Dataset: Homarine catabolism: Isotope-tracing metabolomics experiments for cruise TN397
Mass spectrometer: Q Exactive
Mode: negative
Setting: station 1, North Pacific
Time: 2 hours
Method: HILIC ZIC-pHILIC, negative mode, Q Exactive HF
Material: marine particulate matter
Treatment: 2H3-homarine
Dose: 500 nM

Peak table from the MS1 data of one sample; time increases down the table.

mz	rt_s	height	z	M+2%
87.0188	510	7.3e4	-	-
115.0057	510	4.8e4	-	-
76.9868	511	2.6e5	-	-
77.9684	511	6.0e4	-	-
78.9657	511	5.7e4	-	-
99.0553	511	4.7e4	-	-
160.0620	512	1.2e5	-	-
104.0242	512	1.1e5	-	-
184.0622	512	9.3e4	-	-
332.8595	512	8.1e4	-	-
138.0300	512	7.6e4	-	-
85.0395	512	6.6e4	-	-
117.0184	512	6.2e4	-	-
115.0502	512	6.2e4	-	-
148.0621	512	5.4e4	-	-
122.0712	512	4.6e4	-	-
140.0456	513	8.5e4	-	-
115.0754	514	2.4e5	-	-
164.0821	514	8.2e4	-	-
178.0615	514	7.6e4	-	-
100.0028	514	7.4e4	-	-
188.0573	514	6.0e4	-	-
188.0930	514	5.6e4	-	-
193.0727	514	5.4e4	-	-
93.0447	514	5.2e4	-	-
109.0508	514	4.8e4	-	-
185.9490	514	5.7e4	-	-
129.0911	515	1.0e5	-	-
214.0802	515	1.0e5	-	-
136.0394	515	8.7e4	-	-
74.9926	516	1.1e5	-	-
330.8615	516	8.4e4	-	-
101.0233	516	6.7e4	-	-
157.0512	517	3.0e5	-	-
90.0086	517	2.9e5	-	-
186.0779	517	2.2e5	-	-
119.0604	517	9.1e4	-	-
201.0778	517	9.1e4	-	-
190.0729	517	8.9e4	-	-
127.0502	517	8.1e4	-	-
183.0669	517	7.5e4	-	-
115.0291	517	6.8e4	-	-
91.0389	517	6.6e4	-	-
204.0885	517	6.3e4	-	-
142.0401	517	6.2e4	-	-
112.0394	517	6.1e4	-	-
117.0448	517	5.2e4	-	-
66.0085	518	4.7e5	-	-
131.0353	518	4.7e5	-	-
134.0350	518	4.5e5	-	-
118.0400	518	3.9e5	-	-
171.0669	518	3.5e5	-	-
107.0240	518	3.0e5	-	-
200.0937	518	1.4e5	-	-
202.0731	518	1.2e5	-	-
160.0508	518	1.1e5	-	-
174.0778	518	1.1e5	-	-
173.0461	518	1.1e5	-	-
133.0397	518	1.1e5	-	-
146.0351	518	1.0e5	-	-
161.0825	518	9.3e4	-	-
158.0464	518	9.2e4	-	-
225.0892	518	9.2e4	-	-
185.0825	518	9.0e4	-	-
98.0348	518	8.4e4	-	-
216.0888	518	8.3e4	-	-
165.0774	518	8.1e4	-	-
95.0603	518	7.4e4	-	-
154.9465	518	7.2e4	-	-
137.0459	518	7.1e4	-	-
110.0236	518	6.6e4	-	-
126.0299	518	6.3e4	-	-
156.0558	518	5.3e4	-	-
174.0666	518	4.8e4	-	-
95.9749	519	7.4e4	-	-
253.8835	519	7.0e4	-	-
191.0932	519	5.1e4	-	-
165.0186	520	7.1e4	-	-
68.0242	520	5.4e4	-	-
135.0302	521	8.7e4	-	-
123.0665	521	6.5e4	-	-
116.0706	521	6.3e4	-	-
79.0289	522	6.4e4	-	-
157.0113	522	6.0e4	-	-
164.0457	523	6.4e4	-	-
151.0505	523	5.7e4	-	-
228.0696	525	6.8e4	-	-
80.0242	525	6.1e4	-	-
180.0521	525	1.4e5	-	-
129.0547	525	4.8e4	-	-
183.9510	527	5.9e4	-	-
97.0396	528	1.5e5	-	-
135.9700	528	6.2e4	-	-
185.9490	528	4.8e4	-	-
61.0010	529	3.8e5	-	-
138.8743	530	9.1e4	-	-
138.0187	530	6.0e4	-	-
61.0060	530	4.9e4	-	-
178.0364	531	7.6e4	-	-
169.8332	531	5.3e4	-	-
135.8938	534	8.3e4	-	-
242.1037	534	5.9e4	-	-
117.0910	534	4.2e4	-	-
214.0801	535	6.9e4	-	-
74.9607	535	6.1e4	-	-
215.0094	535	4.5e4	-	-
99.0188	536	1.8e5	-	-
93.0195	536	6.2e4	-	-
100.0029	536	4.1e4	-	-
129.0296	536	4.1e4	-	-
136.8906	536	2.2e5	-	-
174.0666	536	6.4e4	-	-
239.1058	536	5.1e4	-	-
142.0401	536	4.5e4	-	-
115.0291	537	5.0e4	-	-
94.0035	538	5.6e4	-	-
112.0506	538	5.0e4	-	-
151.0504	538	4.2e4	-	-
133.0145	539	6.8e4	-	-
247.0607	539	6.2e4	-	-
61.0020	540	1.4e5	-	-
132.9533	540	1.3e5	-	-
96.9207	540	5.6e4	-	-
123.0666	540	4.6e4	-	-
186.0182	541	1.2e5	-	-
214.0802	541	8.0e4	-	-
151.0616	541	6.4e4	-	-
193.0726	541	5.2e4	-	-
61.0165	542	4.3e5	-	-
179.0567	542	1.1e5	-	-
216.0888	542	8.4e4	-	-
213.0736	542	8.2e4	-	-
178.0615	542	7.3e4	-	-
228.0886	542	5.8e4	-	-
204.0884	542	5.6e4	-	-
132.8992	542	4.8e4	-	-
157.0114	542	4.2e4	-	-
191.0568	542	4.2e4	-	-
244.0826	543	1.7e5	-	-
152.0378	543	5.2e4	-	-
151.0252	544	2.6e5	-	-
96.9207	544	6.6e4	-	-
167.8360	544	6.0e4	-	-
130.9563	545	3.7e5	-	-
170.9961	545	8.3e4	-	-
155.9103	546	1.6e5	-	-
157.9073	546	1.3e5	-	-
61.0368	546	5.8e4	-	-
92.9269	547	4.4e5	-	-
312.9086	547	8.2e4	-	-
61.0046	547	6.8e4	-	-
117.0910	547	4.2e4	-	-
183.9510	547	4.1e4	-	-
61.0012	548	2.6e5	-	-
136.8765	548	1.0e5	-	-
288.9090	548	5.9e4	-	-
214.0815	548	5.6e4	-	-
166.0615	548	4.8e4	-	-
293.1763	548	4.2e4	-	-
61.0171	549	5.0e5	-	-
99.0188	549	1.5e5	-	-
330.9191	549	1.4e5	1	-
286.9120	549	1.2e5	-	-
209.9338	549	1.1e5	-	-
139.0503	549	6.6e4	-	-
258.9210	549	5.1e4	-	-
210.9313	550	4.4e5	-	-
232.9244	550	6.7e4	-	-
92.9268	551	4.7e5	-	-
84.0192	551	1.4e5	-	-
125.0346	554	1.1e5	-	-
164.0457	554	5.8e4	-	-
201.0775	554	5.6e4	-	-
117.0198	554	5.5e4	-	-
332.9162	554	5.5e4	-	-
204.0886	554	4.3e4	-	-
122.0349	555	3.2e5	-	-
107.0433	555	3.1e5	-	-
257.9391	555	2.1e5	-	-
135.0666	555	1.2e5	-	-
160.0620	555	1.2e5	-	-
187.0619	555	1.1e5	-	-
96.9208	555	7.9e4	-	-
174.0777	555	7.3e4	-	-
213.0890	555	5.9e4	-	-
178.0615	555	5.8e4	-	-
165.0774	555	5.6e4	-	-
61.0271	555	5.5e4	-	-
158.0351	555	4.2e4	-	-
128.8911	556	3.5e5	-	-
185.0825	556	6.4e4	-	-
146.0543	556	4.7e4	-	-
80.9640	557	4.4e5	-	-
172.0276	558	1.1e5	-	-
195.0438	558	7.0e4	-	-
94.9239	560	3.8e5	-	-
92.9269	561	5.3e5	-	-
132.8668	561	6.4e4	-	-
248.0533	562	2.7e5	-	-
96.9209	562	6.7e4	-	-
84.0272	562	5.2e4	-	-
122.0349	563	3.6e5	-	-
196.0645	563	1.7e5	-	-
135.0666	563	1.4e5	-	-
225.0890	563	8.4e4	-	-
186.0433	563	7.8e4	-	-
158.0464	563	7.6e4	-	-
126.0299	563	5.2e4	-	-
94.0399	563	5.0e4	-	-
119.0353	563	4.8e4	-	-
193.0727	563	4.2e4	-	-
115.0138	563	4.0e4	-	-
176.0457	563	4.0e4	-	-
191.0568	563	4.0e4	-	-
61.0174	565	4.4e5	-	-
99.0188	566	1.4e5	-	-
123.0553	568	1.4e5	-	-
210.0782	568	4.7e4	-	-
80.9640	569	3.9e5	-	-
259.9361	570	6.1e4	-	-
92.9588	570	5.3e4	-	-
91.0290	574	4.9e5	-	-
155.0355	575	4.0e4	-	-
61.0011	576	2.1e5	-	-
194.8035	576	6.0e4	-	-
94.9239	578	3.6e5	-	-
61.0044	578	5.2e4	-	-
96.9208	581	6.7e4	-	-
214.0806	581	5.0e4	-	-
155.0011	584	1.4e5	-	-
61.0175	589	1.2e5	-	-
94.9239	590	3.5e5	-	-
115.0754	590	1.1e5	-	-
92.0242	591	4.3e5	-	-
108.9008	591	4.7e4	-	-
80.9640	592	2.6e5	-	-
187.0971	593	5.1e4	-	-
213.0889	593	4.3e4	-	-
244.0826	597	1.8e5	1	-
80.0242	597	9.8e4	-	-
99.0187	597	9.1e4	-	-
200.0937	598	6.4e4	-	-
179.0569	598	4.5e4	-	-
109.0396	600	4.8e5	-	-
99.0187	600	9.5e4	-	-
169.0512	600	4.3e4	-	-
89.9685	602	2.9e5	1	-
61.0166	603	2.5e5	-	-
289.0698	603	1.6e5	-	-
96.9182	603	5.5e4	-	-
61.0175	604	1.4e5	-	-
106.9216	604	7.6e4	-	-
291.0667	605	4.7e4	-	-
92.9268	607	5.4e5	-	-
128.8911	608	3.0e5	-	-
122.0348	608	1.9e5	1	-
101.0596	608	6.9e4	-	-
61.0011	611	1.1e5	-	-
109.0396	613	4.3e5	-	-
99.0188	613	1.0e5	-	-
92.9269	616	4.7e5	-	-
96.9209	616	7.8e4	-	-
225.0891	619	5.1e4	-	-
94.9239	620	3.8e5	-	-
92.0243	621	5.3e5	-	-
91.0290	621	4.1e5	1	-
90.0086	621	3.2e5	-	-
66.0085	621	2.6e5	-	-
124.0505	621	1.9e5	-	-
213.0891	621	6.0e4	-	-
694.6678	621	4.8e4	-	-
117.0197	621	4.7e4	-	-
174.0777	621	4.1e4	-	-
92.9269	623	5.1e5	-	-
154.0170	624	9.5e4	-	-
154.9931	624	4.1e4	-	-
154.0171	627	9.7e4	-	-
327.1200	627	5.1e4	-	-
125.9453	628	2.2e5	-	-
92.0243	631	4.0e5	-	-
131.0007	631	4.3e4	-	-
125.9453	634	2.5e5	-	-
167.0203	636	4.3e5	-	-
128.8911	636	4.2e5	-	-
123.9482	636	2.7e5	-	-
357.9816	637	9.3e4	-	-
437.4863	637	6.7e4	-	-
245.0432	641	1.1e5	-	-
358.9802	642	1.0e5	-	-
163.0796	642	9.8e4	-	-
623.9963	642	8.9e4	-	-
517.9899	642	7.7e4	-	-
160.0610	642	6.5e4	-	-
544.4917	642	4.5e4	-	-
569.9946	642	5.9e4	-	-
839.0040	642	5.7e4	1	51
332.4784	642	5.0e4	-	-
92.9269	643	5.2e5	-	-
106.9216	643	2.1e5	-	-
135.0288	643	1.6e5	-	-
491.4884	643	7.3e4	-	-
384.4834	643	6.1e4	-	-
330.4814	644	1.7e5	-	-
96.9210	644	7.0e4	-	-
498.3249	644	6.4e4	-	-
146.9661	644	5.9e4	-	-
302.9810	644	4.9e4	-	-
514.9946	644	4.2e4	-	-
301.9828	645	3.1e5	-	-
329.4830	645	2.3e5	-	-
250.9764	645	2.1e5	-	-
246.9823	645	1.9e5	-	-
331.4801	645	1.5e5	-	-
199.9697	645	1.3e5	-	-
515.9928	645	1.1e5	-	-
327.4859	645	1.1e5	-	-
838.0061	645	9.1e4	-	-
621.9991	645	7.1e4	-	-
289.0698	645	5.8e4	-	-
458.9960	645	4.9e4	-	-
124.0506	646	1.3e5	-	-
596.4960	646	9.2e4	-	-
250.0487	646	7.7e4	-	-
598.4933	646	7.3e4	-	-
408.9878	646	7.2e4	-	-
99.0186	646	6.4e4	-	-
838.6719	646	4.9e4	-	-
500.3222	646	4.7e4	-	-
837.3403	646	4.4e4	-	-
146.8658	647	1.2e5	-	-
836.0090	647	6.7e4	1	-
783.0065	647	4.4e4	-	-
463.9880	648	1.1e5	-	-
461.9912	649	9.2e4	-	-
110.9157	649	8.2e4	-	-
352.9891	649	5.6e4	-	-
144.9690	650	4.2e5	-	-
92.0242	650	3.6e5	-	-
460.9927	650	1.6e5	-	-
174.0765	650	1.5e5	-	-
157.0099	650	9.2e4	-	-
694.0022	650	5.8e4	-	-
568.9963	650	5.8e4	-	-
112.9845	650	5.7e4	-	-
518.9887	650	4.3e4	-	-
659.3315	650	4.2e4	-	-
197.9727	651	5.2e5	-	-
125.9453	651	3.4e5	-	-
462.9897	651	2.3e5	-	-
108.9187	651	2.1e5	-	-
356.9831	651	2.1e5	-	-
328.4844	651	2.0e5	-	-
354.9861	651	1.9e5	-	-
409.9862	651	1.8e5	-	-
464.9865	651	1.7e5	-	-
299.9857	651	1.7e5	-	-
91.9656	651	1.6e5	-	-
305.9770	651	1.3e5	-	-
127.9424	651	1.1e5	-	-
411.9832	651	9.5e4	-	-
436.4879	651	9.3e4	-	-
490.4900	651	9.0e4	-	-
622.9977	651	8.9e4	-	-
382.4861	651	8.7e4	-	-
489.4913	651	8.1e4	-	-
252.9734	651	7.7e4	-	-
516.9916	651	7.5e4	-	-
217.0481	651	7.3e4	-	-
595.4979	651	7.2e4	-	-
571.9910	651	7.0e4	1	-
381.4876	651	6.5e4	-	-
542.4947	651	6.4e4	-	-
543.4931	651	6.4e4	-	-
570.9933	651	5.3e4	-	-
695.3337	651	5.2e4	-	-
492.4872	651	5.0e4	-	-
839.3376	651	5.0e4	-	-
519.9870	651	4.6e4	-	-
696.6650	651	4.4e4	-	-
594.4989	651	4.3e4	-	-
303.9798	652	2.6e5	-	-
106.9216	652	2.3e5	-	-
355.9845	652	1.9e5	-	-
407.9892	652	1.4e5	-	-
624.9952	652	8.5e4	1	45
488.4927	652	8.0e4	-	-
597.4949	652	7.9e4	-	-
383.4847	652	7.9e4	-	-
694.6679	652	6.9e4	-	-
434.4912	652	6.8e4	-	-
353.9875	652	6.0e4	-	-
836.6745	652	5.7e4	-	-
695.9985	652	5.6e4	-	-
730.0039	652	5.6e4	1	-
513.9954	652	5.5e4	-	-
499.6567	652	5.2e4	-	-
438.4850	652	5.1e4	-	-
785.0036	652	5.0e4	-	-
676.9994	652	5.0e4	-	-
599.4918	652	4.6e4	-	-
